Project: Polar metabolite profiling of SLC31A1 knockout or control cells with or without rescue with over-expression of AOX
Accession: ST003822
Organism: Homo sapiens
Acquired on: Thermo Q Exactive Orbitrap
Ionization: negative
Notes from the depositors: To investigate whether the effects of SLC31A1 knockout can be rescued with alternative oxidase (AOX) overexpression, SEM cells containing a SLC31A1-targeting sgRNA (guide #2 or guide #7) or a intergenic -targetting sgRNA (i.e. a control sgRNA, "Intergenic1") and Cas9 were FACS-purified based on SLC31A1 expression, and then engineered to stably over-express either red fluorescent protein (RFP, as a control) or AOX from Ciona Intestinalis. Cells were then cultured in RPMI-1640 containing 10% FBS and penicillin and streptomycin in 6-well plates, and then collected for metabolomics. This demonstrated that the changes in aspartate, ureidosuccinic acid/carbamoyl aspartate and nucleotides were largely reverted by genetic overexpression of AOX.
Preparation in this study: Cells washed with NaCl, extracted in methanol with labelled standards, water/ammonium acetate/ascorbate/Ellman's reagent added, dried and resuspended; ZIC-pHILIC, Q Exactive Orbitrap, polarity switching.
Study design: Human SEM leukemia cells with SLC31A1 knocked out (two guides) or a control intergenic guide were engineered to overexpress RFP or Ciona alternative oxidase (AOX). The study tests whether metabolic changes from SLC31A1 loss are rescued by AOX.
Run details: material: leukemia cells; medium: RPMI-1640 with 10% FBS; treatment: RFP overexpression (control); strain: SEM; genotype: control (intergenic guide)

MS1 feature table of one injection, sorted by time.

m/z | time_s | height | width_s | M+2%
386.973 | 420 | 1.5e5 | 12 | -
319.988 | 420 | 1.4e5 | 13 | -
503.049 | 420 | 1.4e5 | 6 | -
123.015 | 420 | 1.3e5 | 12 | -
276.044 | 420 | 1.3e5 | 19 | -
231.014 | 420 | 1.3e5 | 12 | -
179.056 | 420 | 1.2e5 | 13 | -
381.970 | 420 | 1.0e5 | 8 | -
273.025 | 420 | 9.3e4 | 13 | -
336.019 | 420 | 7.6e4 | 7 | -
467.068 | 420 | 6.8e4 | 13 | -
231.051 | 421 | 6.9e5 | 31 | -
320.071 | 421 | 8.0e4 | 13 | -
405.028 | 421 | 1.9e5 | 16 | -
109.041 | 421 | 1.5e5 | 31 | -
495.063 | 421 | 1.1e5 | 18 | -
274.481 | 421 | 9.9e4 | 9 | -
185.082 | 421 | 8.4e4 | 7 | -
112.988 | 423 | 8.1e5 | 59 | -
305.052 | 423 | 6.6e5 | 43 | -
203.056 | 423 | 2.5e5 | 21 | -
111.020 | 423 | 1.8e5 | 60 | -
115.076 | 423 | 1.7e5 | 51 | -
228.997 | 423 | 1.7e5 | 14 | -
155.035 | 423 | 1.6e5 | 53 | -
433.062 | 423 | 1.5e5 | 18 | -
278.013 | 423 | 1.5e5 | 15 | -
465.069 | 423 | 1.3e5 | 11 | -
171.066 | 423 | 1.2e5 | 9 | -
493.064 | 423 | 1.1e5 | 15 | -
233.067 | 423 | 1.1e5 | 18 | -
173.046 | 423 | 9.5e4 | 7 | -
232.007 | 423 | 8.6e4 | 7 | -
270.102 | 423 | 8.0e4 | 12 | -
227.020 | 423 | 8.0e4 | 6 | -
343.031 | 423 | 6.7e4 | 18 | -
208.055 | 423 | 6.7e4 | 6 | -
389.091 | 424 | 1.0e5 | 11 | -
230.011 | 424 | 9.8e5 | 10 | -
215.020 | 424 | 5.2e5 | 34 | -
159.030 | 424 | 3.6e5 | 28 | -
150.002 | 424 | 3.5e5 | 19 | -
322.004 | 424 | 3.2e5 | 17 | -
381.990 | 424 | 2.2e5 | 30 | -
197.031 | 424 | 2.0e5 | 12 | -
129.014 | 424 | 1.0e5 | 9 | -
239.020 | 424 | 8.2e4 | 10 | -
449.095 | 424 | 7.5e4 | 9 | -
423.059 | 425 | 1.7e5 | 25 | -
329.052 | 425 | 1.0e5 | 15 | -
265.057 | 426 | 1.2e6 | 24 | -
217.036 | 426 | 8.1e5 | 33 | -
219.051 | 426 | 5.7e5 | 24 | -
120.070 | 426 | 5.1e5 | 18 | -
71.014 | 426 | 4.8e5 | 6 | -
275.997 | 426 | 4.7e5 | 15 | -
245.030 | 426 | 3.7e5 | 18 | -
397.042 | 426 | 3.7e5 | 12 | -
167.005 | 426 | 2.4e5 | 48 | -
294.055 | 426 | 2.0e5 | 36 | -
317.052 | 426 | 1.9e5 | 24 | -
219.015 | 426 | 1.5e5 | 19 | -
152.036 | 426 | 1.1e5 | 18 | -
129.092 | 426 | 9.7e4 | 21 | -
627.064 | 426 | 9.5e4 | 9 | -
423.079 | 426 | 9.2e4 | 10 | -
201.004 | 426 | 8.5e4 | 7 | -
298.003 | 426 | 8.5e4 | 4 | -
535.112 | 426 | 7.6e4 | 24 | -
255.052 | 426 | 7.1e4 | 7 | -
463.080 | 426 | 6.6e4 | 22 | -
85.030 | 427 | 1.2e6 | 30 | -
380.986 | 427 | 1.1e6 | 36 | -
113.024 | 427 | 6.9e5 | 22 | -
183.030 | 427 | 3.8e5 | 34 | -
189.021 | 427 | 3.5e5 | 10 | -
143.035 | 427 | 3.5e5 | 30 | -
369.003 | 427 | 3.1e5 | 35 | -
271.046 | 427 | 2.7e5 | 13 | -
349.078 | 427 | 1.8e5 | 31 | -
343.067 | 427 | 1.5e5 | 21 | -
286.062 | 427 | 1.3e5 | 11 | -
242.177 | 427 | 1.1e5 | 47 | -
573.092 | 427 | 1.0e5 | 19 | -
387.058 | 427 | 9.7e4 | 4 | -
167.035 | 427 | 8.4e4 | 7 | -
276.073 | 427 | 8.1e4 | 24 | -
457.060 | 427 | 6.9e4 | 4 | -
460.078 | 428 | 4.4e5 | 18 | -
485.078 | 428 | 8.8e4 | 15 | -
243.051 | 429 | 1.0e6 | 30 | -
351.012 | 429 | 8.3e5 | 51 | -
141.019 | 429 | 7.6e5 | 33 | -
276.988 | 429 | 7.4e5 | 3 | -
287.058 | 429 | 5.8e5 | 21 | -
233.048 | 429 | 4.6e5 | 5 | -
275.980 | 429 | 4.4e5 | 3 | -
122.991 | 429 | 4.3e5 | 6 | -
304.038 | 429 | 4.2e5 | 20 | -
303.975 | 429 | 4.0e5 | 3 | -
286.920 | 429 | 3.9e5 | 54 | -
242.028 | 429 | 3.5e5 | 19 | 5
426.937 | 429 | 3.0e5 | 3 | -
273.977 | 429 | 2.8e5 | 3 | -
151.061 | 429 | 2.8e5 | 15 | -
409.044 | 429 | 2.4e5 | 21 | -
261.980 | 429 | 2.0e5 | 4 | -
231.982 | 429 | 1.8e5 | 3 | -
199.991 | 429 | 1.7e5 | 41 | -
146.025 | 429 | 1.6e5 | 62 | -
105.015 | 429 | 1.5e5 | 9 | -
266.060 | 429 | 1.3e5 | 15 | -
201.982 | 429 | 1.3e5 | 50 | -
112.012 | 429 | 1.1e5 | 39 | -
172.958 | 429 | 1.1e5 | 9 | -
478.101 | 429 | 1.1e5 | 6 | -
410.058 | 429 | 9.9e4 | 9 | -
293.176 | 429 | 9.2e4 | 38 | -
451.074 | 429 | 8.9e4 | 6 | -
280.983 | 429 | 8.0e4 | 13 | -
188.025 | 429 | 7.8e4 | 7 | -
100.988 | 429 | 7.8e4 | 6 | -
346.087 | 429 | 7.4e4 | 22 | -
156.030 | 429 | 7.2e4 | 7 | -
549.986 | 429 | 6.6e4 | 3 | -
368.011 | 430 | 4.0e5 | 54 | -
225.041 | 430 | 1.5e5 | 28 | -
475.070 | 430 | 1.3e5 | 15 | -
153.020 | 430 | 7.1e5 | 24 | -
83.014 | 430 | 3.4e5 | 80 | -
125.024 | 430 | 2.8e5 | 42 | -
143.108 | 430 | 2.7e5 | 75 | -
125.007 | 430 | 1.4e5 | 50 | -
202.044 | 430 | 1.2e5 | 16 | -
447.077 | 430 | 8.5e4 | 16 | -
178.044 | 430 | 8.3e4 | 7 | -
261.039 | 431 | 1.2e5 | 18 | -
453.089 | 432 | 6.5e5 | 22 | -
487.094 | 432 | 3.9e5 | 21 | -
157.124 | 432 | 3.7e5 | 57 | -
469.084 | 432 | 2.7e5 | 21 | -
261.076 | 432 | 2.5e5 | 10 | -
260.054 | 432 | 1.8e5 | 18 | -
244.055 | 432 | 1.6e5 | 15 | -
129.056 | 432 | 1.3e5 | 54 | -
173.046 | 432 | 7.5e4 | 7 | -
201.041 | 433 | 1.1e6 | 51 | -
187.098 | 433 | 2.1e5 | 21 | -
283.264 | 433 | 2.1e5 | 52 | -
214.036 | 433 | 2.0e5 | 22 | -
199.171 | 433 | 1.5e5 | 57 | -
127.040 | 433 | 1.5e5 | 40 | -
545.113 | 433 | 1.4e5 | 12 | 49
112.999 | 433 | 1.2e5 | 45 | -
241.036 | 433 | 1.2e5 | 48 | -
157.051 | 433 | 1.1e5 | 30 | -
129.030 | 433 | 8.6e4 | 9 | -
170.046 | 433 | 7.7e4 | 7 | -
345.083 | 434 | 3.8e5 | 30 | -
259.046 | 435 | 8.7e5 | 42 | -
164.989 | 435 | 5.7e5 | 42 | -
530.121 | 435 | 2.1e5 | 18 | -
153.990 | 435 | 1.6e5 | 6 | -
279.036 | 435 | 1.2e5 | 23 | -
139.005 | 435 | 1.2e5 | 10 | -
105.048 | 435 | 1.1e5 | 18 | -
154.996 | 435 | 1.1e5 | 7 | -
134.025 | 435 | 9.2e4 | 10 | -
105.024 | 435 | 9.0e4 | 9 | -
185.046 | 435 | 8.9e4 | 25 | -
154.048 | 435 | 8.4e4 | 14 | -
95.014 | 435 | 8.4e4 | 7 | -
441.089 | 435 | 7.4e4 | 4 | -
468.101 | 435 | 7.4e4 | 14 | -
269.030 | 435 | 7.0e4 | 30 | -
376.078 | 436 | 1.8e5 | 18 | -
180.067 | 436 | 1.4e6 | 13 | -
98.025 | 436 | 2.5e5 | 57 | -
189.091 | 436 | 1.2e5 | 14 | -
477.090 | 436 | 9.4e4 | 14 | -
140.035 | 436 | 9.3e4 | 11 | -
185.987 | 436 | 8.7e4 | 15 | -
283.046 | 436 | 7.1e4 | 28 | -
375.075 | 438 | 1.3e6 | 15 | -
531.117 | 438 | 6.6e5 | 18 | -
374.078 | 438 | 3.2e5 | 17 | -
297.047 | 438 | 3.0e5 | 20 | -
154.004 | 438 | 1.6e5 | 6 | -
145.051 | 438 | 1.5e5 | 44 | -
251.041 | 438 | 1.4e5 | 11 | -
212.003 | 438 | 1.3e5 | 59 | -
232.052 | 438 | 1.1e5 | 12 | -
181.015 | 438 | 9.7e4 | 24 | -
563.109 | 438 | 8.9e4 | 22 | -
167.035 | 438 | 8.1e4 | 6 | -
135.986 | 438 | 8.0e4 | 29 | -
100.987 | 438 | 7.0e4 | 7 | -
492.045 | 438 | 6.6e4 | 8 | -
476.086 | 439 | 3.1e5 | 15 | -
458.903 | 439 | 1.3e5 | 38 | -
